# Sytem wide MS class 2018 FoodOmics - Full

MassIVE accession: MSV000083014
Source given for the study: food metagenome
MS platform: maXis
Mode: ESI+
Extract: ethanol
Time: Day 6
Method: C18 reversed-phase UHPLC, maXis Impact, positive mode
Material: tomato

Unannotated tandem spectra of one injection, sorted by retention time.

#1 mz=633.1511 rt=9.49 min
633.1495 (999)

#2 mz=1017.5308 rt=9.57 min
576.5052 (20)
681.3486 (35)
959.5751 (999)
959.6776 (29)
960.5733 (617)
961.5793 (155)
962.5853 (32)
1017.5261 (27)

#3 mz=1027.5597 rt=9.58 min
681.3476 (64)
959.5721 (999)
960.5713 (634)
961.5743 (225)
962.5773 (48)
981.5579 (41)
982.5482 (63)

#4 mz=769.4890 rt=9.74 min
170.9805 (43)
184.0717 (47)
195.0028 (389)
325.2124 (37)
467.2529 (45)
489.2351 (64)
491.2565 (167)
519.2901 (66)
575.5034 (126)
769.4852 (999)

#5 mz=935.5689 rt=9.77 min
769.4678 (77)
935.5721 (999)

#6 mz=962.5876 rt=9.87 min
681.3473 (62)
682.3482 (12)
683.3622 (70)
684.3638 (24)
962.5906 (999)

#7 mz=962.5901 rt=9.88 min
681.3459 (78)
682.3472 (25)
683.3607 (86)
684.3613 (24)
799.5320 (20)
962.5899 (999)

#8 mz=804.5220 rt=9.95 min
736.5325 (999)
737.5375 (566)
738.5417 (115)
739.5510 (32)
758.5200 (58)
801.5500 (23)

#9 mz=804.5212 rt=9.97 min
184.0727 (34)
736.5359 (999)
737.5367 (556)
738.5361 (137)
745.4672 (32)
758.5146 (36)

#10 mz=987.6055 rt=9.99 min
681.3452 (46)
709.3828 (28)
780.5225 (22)
780.5573 (28)
781.5588 (30)
987.6030 (999)

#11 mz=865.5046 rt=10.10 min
519.2915 (115)
520.3004 (36)
559.2852 (44)
797.5178 (999)
798.5215 (574)
799.5233 (145)
800.5243 (36)
819.5048 (28)

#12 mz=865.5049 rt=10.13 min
519.2928 (106)
520.2955 (35)
559.2849 (32)
797.5184 (999)
798.5206 (552)
799.5242 (155)
800.5282 (24)
819.5017 (27)

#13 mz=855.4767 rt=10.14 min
283.0179 (107)
519.2932 (91)
520.2971 (28)
575.4987 (31)
720.5410 (31)
797.5168 (999)
798.5252 (591)
799.5247 (131)

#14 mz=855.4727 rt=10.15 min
283.0137 (206)
519.2913 (141)
520.2906 (65)
577.5216 (41)
720.5369 (39)
797.5175 (999)
798.5212 (540)
799.5305 (118)

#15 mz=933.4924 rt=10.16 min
164.0101 (175)
335.2559 (187)
519.2982 (197)
659.3517 (305)
681.3452 (430)
769.4733 (372)
791.4954 (175)
797.5131 (999)
798.5204 (576)
799.5428 (191)

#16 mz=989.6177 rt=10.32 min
226.9475 (39)
681.3525 (32)
937.5853 (44)
989.6182 (999)

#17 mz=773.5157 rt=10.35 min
184.0742 (80)
195.0020 (146)
495.2896 (82)
496.2910 (26)
519.2934 (64)
520.2896 (26)
576.5067 (27)
770.4830 (80)
771.4985 (91)
773.5173 (999)

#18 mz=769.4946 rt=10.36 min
170.9753 (139)
195.0024 (999)
325.2086 (180)
489.2367 (156)
493.2810 (214)
495.2849 (279)
519.2898 (211)
575.5101 (146)
767.4581 (768)
769.4831 (962)

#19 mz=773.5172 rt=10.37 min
184.0723 (102)
195.0037 (118)
493.2773 (39)
495.2933 (79)
496.2914 (43)
519.2928 (66)
769.4700 (41)
770.4872 (117)
771.4992 (91)
773.5202 (999)

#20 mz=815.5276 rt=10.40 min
148.9990 (27)
377.2639 (57)
689.5144 (25)
745.4773 (56)
815.5291 (999)

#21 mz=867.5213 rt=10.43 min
519.2919 (51)
521.3058 (55)
522.3109 (23)
799.5342 (999)
800.5378 (646)
801.5386 (131)
802.5417 (35)
821.5160 (39)

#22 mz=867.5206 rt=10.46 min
519.2948 (47)
521.3079 (44)
561.3008 (24)
799.5329 (999)
800.5364 (553)
801.5408 (117)
802.5415 (34)
821.5132 (29)

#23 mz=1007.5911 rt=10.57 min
683.3619 (23)
939.6025 (999)
940.6036 (594)
941.6047 (206)
942.6156 (62)
943.6240 (21)
961.5994 (23)
962.5858 (22)

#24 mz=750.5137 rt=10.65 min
148.9965 (999)
601.5158 (182)
602.5215 (113)
621.4796 (188)
623.5057 (388)
624.4983 (187)
625.5096 (142)
747.4866 (487)
748.4937 (179)
750.5137 (350)

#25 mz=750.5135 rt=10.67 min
148.9973 (999)
467.2469 (145)
601.5180 (287)
621.4775 (190)
623.5010 (647)
624.5026 (212)
625.5139 (145)
747.4860 (533)
748.4876 (255)
750.5129 (301)

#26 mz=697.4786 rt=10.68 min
123.1196 (84)
148.9956 (212)
239.2383 (109)
263.2388 (117)
571.4700 (226)
573.4778 (78)
575.5042 (999)
576.5048 (230)
597.4923 (78)
697.4743 (218)

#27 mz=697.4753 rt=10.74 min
137.1304 (84)
148.9946 (102)
239.2352 (76)
313.2715 (80)
337.2674 (62)
571.4666 (104)
572.4729 (70)
575.5023 (999)
576.5046 (242)
697.4775 (149)

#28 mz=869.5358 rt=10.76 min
521.3087 (90)
522.3116 (31)
745.4751 (33)
746.4751 (24)
801.5499 (999)
802.5529 (614)
803.5565 (167)
804.5505 (37)
823.5273 (30)
824.5366 (29)

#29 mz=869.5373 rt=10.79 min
521.3134 (64)
523.3212 (20)
745.4789 (121)
746.4815 (30)
801.5488 (999)
802.5522 (499)
803.5511 (159)
804.5594 (29)
823.5290 (36)
824.5364 (31)

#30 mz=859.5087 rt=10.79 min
521.3057 (43)
745.4775 (112)
746.4718 (51)
801.5486 (999)
802.5520 (505)
803.5543 (150)
804.5585 (39)

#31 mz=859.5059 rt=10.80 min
226.9505 (36)
521.3049 (56)
745.4746 (191)
746.4762 (105)
771.5051 (37)
801.5487 (999)
802.5530 (554)
803.5518 (97)
855.5982 (43)
856.5891 (34)

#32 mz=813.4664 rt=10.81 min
216.9233 (56)
301.2139 (57)
467.2528 (54)
745.4733 (999)
746.4761 (513)
747.4844 (223)
811.5690 (321)

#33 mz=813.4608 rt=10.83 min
170.9790 (40)
216.9193 (62)
467.2482 (67)
489.2354 (57)
745.4758 (999)
746.4797 (460)
747.4813 (115)
811.5697 (105)

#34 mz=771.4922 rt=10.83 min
195.0009 (137)
325.2091 (85)
327.2838 (73)
467.2574 (60)
489.2304 (69)
491.2502 (70)
768.4579 (180)
768.5474 (233)
769.4686 (212)
771.4907 (999)

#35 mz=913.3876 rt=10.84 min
745.4758 (999)
746.4838 (430)
747.4904 (179)
749.5034 (62)
771.4924 (54)
772.4977 (55)

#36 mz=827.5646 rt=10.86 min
226.9542 (106)
519.2863 (80)
520.3121 (61)
767.4681 (166)
768.4642 (91)
769.4810 (51)
770.4847 (51)
771.4916 (206)
772.4796 (57)
827.5671 (999)

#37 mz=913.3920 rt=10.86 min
216.9218 (51)
745.4758 (999)
746.4814 (563)
747.4833 (115)
749.5084 (39)
771.4921 (36)

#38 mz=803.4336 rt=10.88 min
146.9810 (86)
170.9776 (60)
226.9500 (74)
301.2170 (94)
521.3099 (88)
745.4763 (999)
746.4736 (507)
747.4764 (119)
800.5302 (75)
801.5477 (548)

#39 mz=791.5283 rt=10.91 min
483.2907 (21)
511.2845 (68)
512.2920 (26)
535.2901 (124)
536.2913 (42)
615.4942 (55)
616.4977 (29)
667.5186 (22)
789.5469 (91)
791.5285 (999)

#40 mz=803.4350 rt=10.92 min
465.2271 (47)
467.2546 (68)
521.3076 (52)
745.4794 (999)
746.4772 (392)
747.4834 (108)
800.5445 (61)
801.5416 (219)
803.4241 (100)

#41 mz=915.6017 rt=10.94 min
148.9957 (28)
467.2578 (29)
623.5010 (30)
659.3573 (50)
745.4769 (582)
746.4785 (276)
747.4866 (73)
749.5085 (52)
861.4749 (27)
915.6019 (999)

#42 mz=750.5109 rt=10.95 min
148.9964 (999)
469.2711 (162)
601.5197 (300)
603.5362 (143)
621.4865 (123)
623.5003 (584)
624.5017 (156)
746.4875 (151)
747.4805 (548)
750.5101 (279)

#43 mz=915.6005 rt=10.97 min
148.9981 (33)
325.2119 (26)
623.5035 (28)
659.3576 (58)
660.3671 (45)
745.4736 (596)
746.4778 (255)
747.4848 (95)
749.4954 (28)
915.6031 (999)

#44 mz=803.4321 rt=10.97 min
146.9813 (54)
301.2140 (74)
325.2200 (53)
745.4758 (999)
746.4787 (515)
747.4814 (144)
800.5386 (105)
801.0424 (60)
801.5341 (121)
803.4257 (94)

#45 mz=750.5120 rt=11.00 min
148.9968 (999)
601.5211 (277)
602.5225 (131)
623.4998 (545)
624.5049 (170)
625.5104 (162)
746.4842 (109)
747.4773 (511)
748.4938 (169)
750.5085 (247)

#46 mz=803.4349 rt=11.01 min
489.2322 (52)
745.4755 (999)
746.4773 (517)
747.4845 (86)
800.5302 (96)
801.0378 (59)
801.5285 (73)
801.5726 (64)

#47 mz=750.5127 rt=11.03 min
148.9967 (999)
467.2562 (140)
499.3743 (138)
601.5107 (299)
623.5010 (694)
624.5110 (253)
625.5139 (133)
747.4848 (547)
748.4858 (153)
750.5125 (193)

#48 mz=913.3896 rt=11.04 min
149.0018 (61)
216.9213 (52)
489.2530 (62)
745.4789 (999)
746.4097 (54)
746.4764 (652)
747.4916 (144)
749.5178 (51)
771.5010 (70)

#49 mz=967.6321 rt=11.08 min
683.3574 (40)
745.4780 (74)
746.4853 (24)
770.4820 (19)
771.4979 (27)
777.5620 (29)
967.6326 (999)

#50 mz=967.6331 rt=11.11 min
745.4636 (80)
746.4756 (28)
771.5015 (24)
772.4995 (24)
777.5530 (129)
778.5528 (54)
779.5459 (25)
803.5654 (34)
967.6353 (999)

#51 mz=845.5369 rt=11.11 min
497.3068 (47)
521.3035 (62)
777.5499 (999)
778.5543 (585)
779.5543 (154)
780.5534 (41)
799.5488 (30)

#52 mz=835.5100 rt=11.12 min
226.9507 (40)
497.3060 (41)
771.4934 (144)
772.4952 (62)
773.4971 (36)
777.5493 (999)
778.5544 (394)
779.5539 (116)

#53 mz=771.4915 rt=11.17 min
170.9792 (57)
226.9522 (35)
325.2082 (44)
326.2131 (35)
467.2514 (82)
489.2283 (44)
637.4772 (43)
769.4745 (134)
769.5573 (999)
771.4921 (605)

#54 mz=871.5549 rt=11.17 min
467.2561 (52)
637.4818 (81)
745.4833 (999)
746.4769 (254)
747.4868 (103)
803.5624 (335)
804.5674 (393)
805.5840 (88)

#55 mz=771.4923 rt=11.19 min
195.0021 (55)
226.9496 (77)
467.2550 (119)
469.2711 (55)
489.2370 (67)
491.2466 (104)
768.4589 (88)
769.4751 (197)
769.5557 (999)
771.4879 (957)

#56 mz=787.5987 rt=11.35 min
184.0737 (52)
187.0362 (999)
188.0361 (108)
205.0465 (59)
226.9509 (52)
295.8923 (55)
623.5508 (52)
785.5548 (237)
786.0538 (150)
787.6024 (482)

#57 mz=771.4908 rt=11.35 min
170.9784 (38)
216.9224 (66)
325.2083 (129)
327.2278 (58)
467.2602 (71)
468.2574 (39)
489.2347 (92)
491.2480 (66)
769.4777 (129)
771.4932 (999)

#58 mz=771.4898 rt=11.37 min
170.9776 (84)
325.2134 (176)
327.2211 (43)
467.2509 (126)
469.2695 (87)
489.2366 (92)
490.2349 (47)
491.2482 (74)
769.4807 (156)
771.4912 (999)

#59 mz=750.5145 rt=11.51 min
148.9967 (999)
167.0071 (86)
469.2692 (93)
601.5204 (287)
623.5031 (545)
624.5020 (166)
625.5168 (114)
747.4814 (386)
748.4854 (167)
750.5142 (281)

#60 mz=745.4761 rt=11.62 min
148.9988 (139)
170.9788 (65)
301.2103 (67)
325.2108 (77)
465.2312 (45)
467.2516 (94)
489.2354 (85)
490.2353 (36)
623.5032 (64)
745.4739 (999)

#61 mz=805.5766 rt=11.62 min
521.3146 (99)
522.3134 (35)
525.3473 (35)
745.4758 (372)
746.4757 (182)
747.4920 (46)
803.4234 (40)
805.5813 (999)

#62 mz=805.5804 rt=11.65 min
226.9488 (31)
317.8744 (28)
521.3068 (181)
522.3153 (38)
525.3356 (80)
745.4730 (312)
746.4816 (139)
747.4777 (34)
803.4381 (37)
805.5816 (999)

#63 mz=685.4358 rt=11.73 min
685.4360 (999)

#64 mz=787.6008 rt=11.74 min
123.0899 (50)
124.0865 (999)
125.0827 (251)
187.0370 (395)
551.3265 (82)
787.6019 (145)

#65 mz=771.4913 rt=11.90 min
170.9779 (35)
226.9509 (62)
317.8745 (34)
325.2130 (93)
327.2227 (70)
467.2550 (123)
489.2341 (119)
491.2497 (62)
769.4831 (115)
771.4926 (999)

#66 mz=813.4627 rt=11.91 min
216.9211 (35)
317.8770 (36)
745.4774 (999)
746.4778 (442)
747.4774 (152)

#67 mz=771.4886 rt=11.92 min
170.9785 (47)
226.9544 (38)
325.2104 (53)
326.2156 (31)
327.2269 (105)
467.2507 (58)
489.2332 (43)
491.2585 (42)
769.4724 (97)
771.4894 (999)

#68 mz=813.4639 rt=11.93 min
226.9509 (42)
467.2523 (61)
743.4541 (34)
745.4752 (999)
746.4800 (467)
747.4814 (130)
748.4958 (60)

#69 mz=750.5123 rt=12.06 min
148.9971 (999)
467.2524 (137)
469.2664 (163)
601.5180 (272)
615.4971 (768)
616.4966 (340)
623.4995 (642)
624.5048 (221)
747.4842 (350)
750.5079 (261)

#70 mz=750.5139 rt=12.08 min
148.9971 (999)
226.9503 (70)
601.5200 (282)
602.5237 (79)
615.4930 (146)
623.5016 (580)
624.5010 (163)
747.4866 (310)
748.4943 (82)
750.5145 (361)

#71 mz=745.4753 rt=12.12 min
148.9978 (178)
170.9783 (53)
301.2101 (86)
325.2147 (63)
467.2480 (81)
489.2365 (73)
601.5219 (45)
623.4971 (116)
624.5034 (45)
745.4731 (999)

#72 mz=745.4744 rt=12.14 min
148.9965 (219)
170.9773 (49)
301.2120 (94)
325.2109 (83)
465.2357 (48)
467.2572 (101)
489.2343 (112)
601.5151 (51)
623.4987 (148)
745.4741 (999)

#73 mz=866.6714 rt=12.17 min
226.9508 (113)
264.0687 (123)
266.0825 (49)
745.4725 (143)
746.4763 (48)
863.4868 (192)
864.4940 (108)
866.6697 (999)

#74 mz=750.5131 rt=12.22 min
148.9974 (999)
469.2694 (163)
601.5198 (252)
602.5226 (176)
623.5023 (603)
624.5070 (263)
625.5149 (124)
747.4891 (330)
748.4936 (188)
750.5145 (324)

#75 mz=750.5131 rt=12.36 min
148.9973 (999)
467.2556 (112)
601.5172 (299)
602.5206 (130)
623.4980 (604)
624.5058 (179)
746.4738 (75)
747.4851 (252)
748.4952 (173)
750.5100 (320)

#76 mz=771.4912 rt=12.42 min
170.9781 (102)
226.9487 (78)
317.8770 (50)
325.2133 (203)
327.2278 (84)
467.2493 (91)
489.2280 (112)
491.2457 (117)
769.4748 (281)
771.4902 (999)

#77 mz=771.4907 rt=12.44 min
170.9796 (104)
226.9519 (85)
325.2099 (172)
327.2312 (84)
467.2527 (120)
469.2691 (62)
489.2305 (112)
491.2514 (102)
769.4751 (305)
771.4896 (999)

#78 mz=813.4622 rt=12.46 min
226.9500 (79)
743.4585 (51)
745.4748 (999)
746.4788 (624)
747.4864 (147)

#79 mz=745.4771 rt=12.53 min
148.9966 (170)
170.9767 (47)
301.2107 (115)
465.2337 (48)
467.2529 (86)
489.2344 (118)
621.4935 (55)
623.5010 (175)
729.1595 (51)
745.4752 (999)

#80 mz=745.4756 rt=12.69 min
148.9971 (250)
170.9784 (53)
301.2081 (47)
467.2533 (161)
489.2351 (56)
601.5186 (49)
621.4871 (105)
623.4998 (112)
743.4562 (62)
745.4769 (999)

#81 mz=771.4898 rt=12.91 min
170.9797 (118)
226.9504 (90)
325.2117 (265)
327.2295 (40)
467.2519 (131)
469.2734 (52)
489.2389 (275)
491.2487 (108)
769.4752 (938)
771.4900 (999)

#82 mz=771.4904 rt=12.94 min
170.9784 (128)
226.9486 (80)
325.2102 (209)
327.2252 (65)
467.2548 (210)
489.2351 (269)
490.2397 (67)
491.2490 (89)
769.4739 (999)
771.4935 (999)

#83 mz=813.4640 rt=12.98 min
301.2157 (67)
489.2339 (56)
743.4631 (66)
744.4626 (65)
745.4749 (999)
746.4738 (610)
747.4774 (202)

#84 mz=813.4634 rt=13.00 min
226.9496 (106)
467.2512 (52)
743.4495 (78)
745.4739 (999)
746.4772 (502)
747.4875 (165)

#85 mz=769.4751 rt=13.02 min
170.9782 (125)
226.9516 (135)
325.2110 (262)
327.2227 (46)
467.2518 (184)
469.2667 (64)
489.2386 (185)
490.2440 (81)
491.2525 (106)
769.4749 (999)

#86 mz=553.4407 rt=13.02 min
90.9799 (39)
119.0859 (46)
123.1162 (40)
133.1039 (39)
147.1171 (60)
185.1304 (40)
203.1768 (43)
211.1512 (39)
550.6279 (999)
551.6325 (546)

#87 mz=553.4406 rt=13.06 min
109.1017 (42)
133.1010 (79)
147.1154 (59)
157.0969 (45)
158.9635 (52)
209.1316 (46)
216.9245 (51)
550.6269 (999)
551.2571 (49)
551.6318 (475)

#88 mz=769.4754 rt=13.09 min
170.9767 (59)
194.9990 (78)
226.9491 (56)
325.2095 (182)
467.2539 (150)
468.2558 (56)
469.2649 (45)
489.2386 (231)
491.2479 (59)
769.4763 (999)

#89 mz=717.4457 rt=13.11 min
120.9659 (158)
148.9965 (142)
575.4979 (272)
597.4884 (543)
598.4960 (267)
599.4971 (101)
619.4701 (734)
620.4719 (343)
621.4841 (125)
717.4442 (999)

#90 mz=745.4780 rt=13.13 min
148.9969 (539)
325.2122 (69)
467.2531 (171)
489.2342 (95)
599.5084 (72)
601.5158 (130)
621.4852 (297)
623.4988 (130)
743.4633 (152)
745.4756 (999)

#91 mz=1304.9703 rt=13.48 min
622.0334 (68)
701.9634 (999)
702.9662 (138)
703.9625 (469)
704.9584 (45)
711.9554 (66)
713.9534 (82)
1304.9773 (102)

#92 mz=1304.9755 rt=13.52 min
622.0240 (147)
701.9597 (999)
702.9673 (161)
703.9625 (498)
704.9707 (92)
711.9601 (100)
1304.9797 (182)

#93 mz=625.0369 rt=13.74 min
393.9712 (24)
455.9875 (21)
475.9923 (26)
477.9898 (44)
540.0051 (110)
558.0167 (41)
622.0291 (999)
623.0319 (178)

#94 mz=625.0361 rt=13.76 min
393.9710 (22)
455.9855 (21)
475.9934 (21)
477.9885 (41)
540.0052 (111)
558.0168 (42)
622.0288 (999)
623.0318 (180)
